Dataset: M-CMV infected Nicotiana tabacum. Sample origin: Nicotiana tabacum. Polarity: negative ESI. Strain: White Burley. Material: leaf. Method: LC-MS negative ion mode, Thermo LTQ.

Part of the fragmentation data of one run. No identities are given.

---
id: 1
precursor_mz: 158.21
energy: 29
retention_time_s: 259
ions:
  158.06: 999
  157.19: 270

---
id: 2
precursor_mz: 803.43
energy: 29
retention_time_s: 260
ions:
  771.46: 999
  772.44: 408
  727.46: 92
  728.43: 40

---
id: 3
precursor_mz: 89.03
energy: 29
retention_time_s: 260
ions:
  88.76: 999
  87.71: 123

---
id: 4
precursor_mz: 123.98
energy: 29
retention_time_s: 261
ions:
  61.81: 999
  79.59: 711
  123.90: 476
  104.89: 217
  90.80: 77
  59.68: 56
  103.95: 49
  91.85: 29
  105.87: 28

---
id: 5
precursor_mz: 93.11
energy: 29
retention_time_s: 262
ions:
  92.82: 999
  90.91: 1

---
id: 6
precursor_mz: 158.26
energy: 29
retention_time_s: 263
ions:
  158.03: 999
  157.01: 206

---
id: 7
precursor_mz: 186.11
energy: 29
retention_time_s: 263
ions:
  166.86: 999
  165.77: 480
  146.84: 464
  123.86: 450
  147.98: 378
  167.91: 377
  92.89: 253
  91.67: 237
  124.92: 227
  90.69: 225
  140.90: 186
  121.91: 170
  115.80: 148
  116.86: 135
  148.90: 128
  145.89: 114
  122.91: 106
  155.00: 105
  135.75: 85
  154.11: 76
  134.90: 74
  114.76: 55
  88.72: 54
  139.98: 50
  155.96: 46
  185.97: 46
  110.09: 43
  111.07: 43
  141.85: 41
  102.75: 38
  134.18: 38
  152.90: 38
  168.94: 38
  104.98: 34
  103.86: 33
  120.54: 26

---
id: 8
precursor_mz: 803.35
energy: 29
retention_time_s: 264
ions:
  771.44: 999
  772.38: 160
  727.48: 27

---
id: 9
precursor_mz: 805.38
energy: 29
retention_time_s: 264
ions:
  771.41: 999
  772.33: 451
  773.39: 115

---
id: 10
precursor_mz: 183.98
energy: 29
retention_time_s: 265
ions:
  165.88: 999
  164.90: 644
  88.63: 328
  145.84: 241
  146.89: 220
  123.75: 177
  139.88: 150
  90.78: 146
  120.72: 136
  138.95: 133
  132.90: 133
  154.90: 124
  89.87: 124
  119.72: 117
  134.07: 112
  132.18: 111
  91.65: 102
  163.84: 102
  154.11: 100
  147.96: 99
  114.66: 89
  92.84: 85
  115.79: 75
  140.73: 73
  166.92: 67
  170.95: 67
  144.96: 65
  123.03: 55
  112.66: 47
  152.92: 47
  151.12: 46
  151.93: 43
  68.62: 41
  156.06: 41
  121.97: 37
  109.95: 36

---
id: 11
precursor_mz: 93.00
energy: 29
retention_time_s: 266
ions:
  92.79: 999
  61.89: 2

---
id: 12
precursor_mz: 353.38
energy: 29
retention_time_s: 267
ions:
  309.21: 999
  195.04: 998
  124.88: 979
  310.29: 207
  136.83: 156
  291.22: 101
  221.10: 96
  196.16: 89
  153.02: 79
  151.14: 72
  239.03: 60
  203.23: 54
  335.32: 52
  177.10: 48
  125.91: 47
  213.10: 43
  194.11: 37
  192.99: 35

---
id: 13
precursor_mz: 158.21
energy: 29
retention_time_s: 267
ions:
  158.01: 999
  114.86: 6

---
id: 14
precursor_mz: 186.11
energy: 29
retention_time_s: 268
ions:
  166.90: 999
  147.03: 591
  167.97: 559
  147.97: 518
  123.92: 432
  165.88: 431
  91.83: 251
  92.89: 236
  124.89: 215
  90.78: 174
  122.79: 156
  145.92: 134
  148.98: 134
  121.99: 130
  141.00: 124
  116.85: 119
  115.84: 119
  186.03: 115
  155.06: 110
  90.10: 106
  153.99: 100
  169.02: 96
  136.00: 93
  110.61: 81
  134.77: 73
  88.31: 67
  133.64: 57
  114.95: 44
  103.96: 39
  142.99: 36
  139.96: 36
  102.94: 35
  121.26: 33
  150.05: 32
  93.73: 30
  145.06: 28

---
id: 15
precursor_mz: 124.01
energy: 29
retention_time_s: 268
ions:
  61.70: 999
  123.86: 696
  79.67: 559
  104.89: 277
  78.99: 128
  90.73: 98
  59.76: 86
  61.06: 63
  103.99: 56
  92.72: 42
  91.74: 41
  105.87: 34
  96.21: 23
  80.88: 22

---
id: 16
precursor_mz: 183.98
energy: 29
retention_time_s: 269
ions:
  165.92: 999
  164.90: 610
  88.53: 498
  145.97: 297
  146.98: 279
  120.88: 231
  138.95: 207
  119.84: 198
  139.91: 198
  91.82: 183
  145.06: 177
  90.81: 149
  164.14: 135
  122.87: 132
  154.24: 116
  89.72: 113
  92.96: 111
  152.87: 87
  115.95: 86
  121.86: 82
  68.72: 80
  148.12: 72
  131.69: 69
  123.90: 68
  132.84: 60
  171.05: 60
  166.98: 58
  151.06: 57
  155.06: 55
  133.83: 55
  140.90: 53
  114.94: 44
  110.87: 42
  127.04: 39
  107.71: 38
  70.48: 34

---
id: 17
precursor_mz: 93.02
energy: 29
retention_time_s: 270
ions:
  92.80: 999
  92.01: 85

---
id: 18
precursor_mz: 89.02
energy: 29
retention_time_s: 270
ions:
  88.91: 999
  87.89: 135

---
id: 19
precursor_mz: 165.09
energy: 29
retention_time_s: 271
ions:
  136.94: 999
  148.91: 877
  133.00: 550
  146.88: 506
  164.83: 482
  133.99: 370
  136.11: 356
  120.88: 329
  100.90: 320
  92.96: 301
  73.79: 293
  74.82: 206
  101.82: 190
  86.77: 168
  99.76: 168
  149.99: 148
  102.68: 141
  137.90: 115
  135.16: 113
  131.90: 111
  121.93: 100
  119.86: 96
  104.72: 93
  60.85: 88
  75.77: 85
  117.91: 81
  83.88: 80
  119.07: 73
  84.91: 67
  90.93: 63
  114.92: 55
  103.92: 51
  59.76: 46
  91.76: 44
  147.89: 41
  105.74: 41

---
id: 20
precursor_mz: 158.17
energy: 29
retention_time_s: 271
ions:
  158.10: 999
  114.10: 7
  112.89: 7
  114.95: 6

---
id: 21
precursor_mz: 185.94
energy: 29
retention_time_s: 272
ions:
  166.84: 999
  165.94: 421
  146.89: 413
  123.87: 378
  167.94: 359
  147.96: 297
  92.78: 223
  91.66: 186
  90.81: 171
  145.86: 141
  122.92: 133
  125.01: 129
  116.92: 119
  140.83: 116
  148.92: 109
  121.86: 107
  154.98: 105
  115.82: 102
  134.97: 83
  89.74: 79
  165.05: 68
  89.08: 59
  152.98: 42
  120.91: 40
  135.83: 40
  93.81: 40
  109.10: 39
  110.91: 36
  103.88: 35
  72.78: 30
  153.93: 29
  170.87: 27
  185.95: 27
  141.92: 26
  111.77: 24
  114.86: 24

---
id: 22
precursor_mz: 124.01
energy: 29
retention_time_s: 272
ions:
  61.80: 999
  79.69: 816
  123.73: 801
  104.96: 228
  78.51: 87
  91.76: 79
  90.75: 76
  59.69: 67
  103.83: 57
  105.86: 41
  80.87: 24

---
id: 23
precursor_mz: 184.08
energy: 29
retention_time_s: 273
ions:
  165.80: 999
  88.75: 522
  164.87: 434
  145.82: 332
  139.94: 222
  120.80: 202
  138.99: 200
  119.91: 197
  146.92: 191
  90.86: 189
  114.93: 184
  155.04: 155
  140.82: 152
  133.01: 129
  122.35: 120
  91.84: 113
  116.01: 112
  163.82: 94
  153.94: 93
  144.90: 89
  147.99: 84
  89.81: 84
  170.88: 82
  110.80: 82
  123.89: 75
  166.94: 73
  133.93: 73
  92.86: 72
  101.78: 46
  156.05: 46
  151.86: 46
  152.93: 44
  68.73: 43
  134.89: 39
  131.76: 35
  72.99: 33

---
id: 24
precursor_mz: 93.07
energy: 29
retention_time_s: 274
ions:
  92.79: 999
  60.84: 11
  89.95: 1

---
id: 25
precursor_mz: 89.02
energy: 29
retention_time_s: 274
ions:
  88.81: 999
  87.77: 120

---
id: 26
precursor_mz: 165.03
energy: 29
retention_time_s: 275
ions:
  136.89: 999
  148.98: 995
  132.89: 498
  146.88: 491
  120.81: 412
  164.92: 375
  92.86: 362
  74.80: 330
  135.88: 298
  73.80: 279
  100.89: 243
  133.94: 221
  101.94: 178
  60.91: 163
  102.83: 163
  147.97: 160
  86.88: 146
  117.82: 121
  100.03: 114
  146.14: 111
  149.97: 110
  84.84: 108
  83.66: 108
  119.88: 99
  75.89: 99
  99.17: 93
  134.86: 82
  103.94: 72
  91.92: 72
  118.77: 68
  137.82: 67
  131.63: 63
  114.78: 60
  82.68: 52
  59.70: 52
  58.92: 51

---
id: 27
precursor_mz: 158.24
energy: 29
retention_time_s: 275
ions:
  158.08: 999
  114.64: 24
  112.93: 8
  111.95: 6
  142.88: 6

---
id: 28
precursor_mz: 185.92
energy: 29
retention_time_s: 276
ions:
  166.82: 999
  147.93: 468
  167.95: 465
  165.95: 453
  146.78: 423
  123.89: 369
  91.80: 247
  90.89: 236
  92.96: 230
  115.90: 214
  122.85: 180
  146.00: 151
  140.89: 144
  121.92: 124
  153.94: 124
  148.88: 116
  116.84: 114
  165.19: 107
  134.62: 105
  154.82: 105
  88.81: 101
  124.95: 91
  135.89: 91
  186.13: 80
  89.85: 76
  115.07: 54
  152.96: 50
  141.95: 50
  109.95: 50
  145.13: 46
  140.12: 40
  102.88: 38
  111.79: 37
  93.88: 37
  155.77: 35
  110.85: 35

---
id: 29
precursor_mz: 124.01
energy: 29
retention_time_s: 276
ions:
  61.61: 999
  79.71: 673
  123.91: 655
  104.84: 240
  78.97: 110
  90.81: 101
  103.86: 83
  91.85: 62
  59.81: 42
  105.94: 25
  58.72: 25

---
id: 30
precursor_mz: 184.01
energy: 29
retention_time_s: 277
ions:
  165.87: 999
  164.91: 589
  88.94: 539
  145.87: 308
  138.90: 294
  120.78: 267
  146.83: 230
  139.89: 212
  89.77: 209
  91.82: 181
  140.97: 178
  144.89: 168
  154.18: 121
  132.84: 118
  119.82: 113
  131.96: 110
  170.93: 107
  122.90: 104
  92.74: 96
  152.94: 96
  123.76: 94
  114.93: 93
  90.90: 80
  155.14: 79
  115.86: 71
  110.78: 68
  68.85: 68
  109.98: 62
  88.22: 51
  148.04: 50
  133.91: 47
  166.93: 44
  163.87: 44
  102.00: 39
  135.17: 39
  96.70: 35

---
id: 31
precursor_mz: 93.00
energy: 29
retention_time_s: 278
ions:
  92.71: 999
  60.01: 2

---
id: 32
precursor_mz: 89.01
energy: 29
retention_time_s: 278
ions:
  88.68: 999
  58.90: 3

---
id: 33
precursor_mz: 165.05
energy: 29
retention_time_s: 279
ions:
  136.85: 999
  148.91: 841
  133.01: 599
  164.95: 513
  120.96: 393
  92.73: 378
  147.04: 334
  100.83: 317
  73.72: 291
  135.82: 263
  74.80: 262
  101.90: 204
  133.93: 184
  149.89: 160
  86.95: 144
  131.80: 129
  102.94: 125
  59.78: 89
  91.94: 89
  60.89: 84
  114.79: 83
  138.06: 81
  117.92: 80
  147.86: 79
  75.84: 78
  121.80: 76
  83.93: 75
  103.97: 69
  87.88: 69
  84.84: 68
  86.22: 66
  135.00: 62
  105.92: 58
  99.80: 52
  90.71: 50
  118.81: 48

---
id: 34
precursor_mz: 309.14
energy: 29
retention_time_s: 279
ions:
  291.13: 999
  211.11: 115
  170.90: 25

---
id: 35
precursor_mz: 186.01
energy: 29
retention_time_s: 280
ions:
  166.95: 999
  146.76: 419
  168.01: 396
  123.91: 370
  165.84: 345
  147.92: 332
  91.86: 320
  92.92: 221
  123.03: 182
  90.93: 180
  141.01: 171
  115.85: 168
  124.92: 159
  117.00: 147
  148.90: 144
  134.86: 123
  145.81: 118
  121.94: 117
  186.04: 73
  89.73: 68
  121.13: 61
  154.91: 60
  114.97: 60
  88.76: 54
  142.02: 54
  110.75: 52
  103.77: 46
  156.01: 45
  153.78: 42
  111.74: 41
  133.98: 38
  135.87: 37
  103.12: 37
  93.94: 35
  152.96: 31
  157.02: 30

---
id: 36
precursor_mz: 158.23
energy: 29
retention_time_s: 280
ions:
  158.09: 999
  114.85: 25
  114.00: 6
  139.03: 6
  112.87: 6

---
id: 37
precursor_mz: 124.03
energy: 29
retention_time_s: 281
ions:
  61.75: 999
  123.89: 725
  79.76: 680
  104.91: 123
  90.75: 117
  91.83: 77
  103.88: 61
  59.86: 55
  78.53: 51
  96.92: 47
  106.01: 39
  92.83: 27
  80.97: 26

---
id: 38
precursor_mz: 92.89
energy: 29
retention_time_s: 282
ions:
  92.84: 999
  92.01: 91

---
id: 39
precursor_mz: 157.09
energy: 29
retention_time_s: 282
ions:
  156.96: 999
  112.98: 13
  138.87: 6

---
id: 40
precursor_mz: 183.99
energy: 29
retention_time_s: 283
ions:
  165.96: 999
  164.84: 575
  88.87: 500
  146.07: 300
  146.92: 297
  138.91: 253
  120.87: 195
  90.80: 173
  139.87: 166
  132.97: 150
  152.83: 148
  154.91: 148
  115.77: 141
  120.05: 139
  89.71: 122
  123.92: 117
  144.84: 106
  102.74: 106
  153.83: 92
  110.79: 91
  122.98: 84
  163.74: 83
  91.80: 78
  140.96: 77
  170.84: 71
  166.89: 67
  109.93: 62
  114.85: 61
  92.86: 61
  131.77: 55
  134.03: 51
  156.38: 43
  147.93: 42
  109.07: 34
  68.78: 34
  135.82: 30
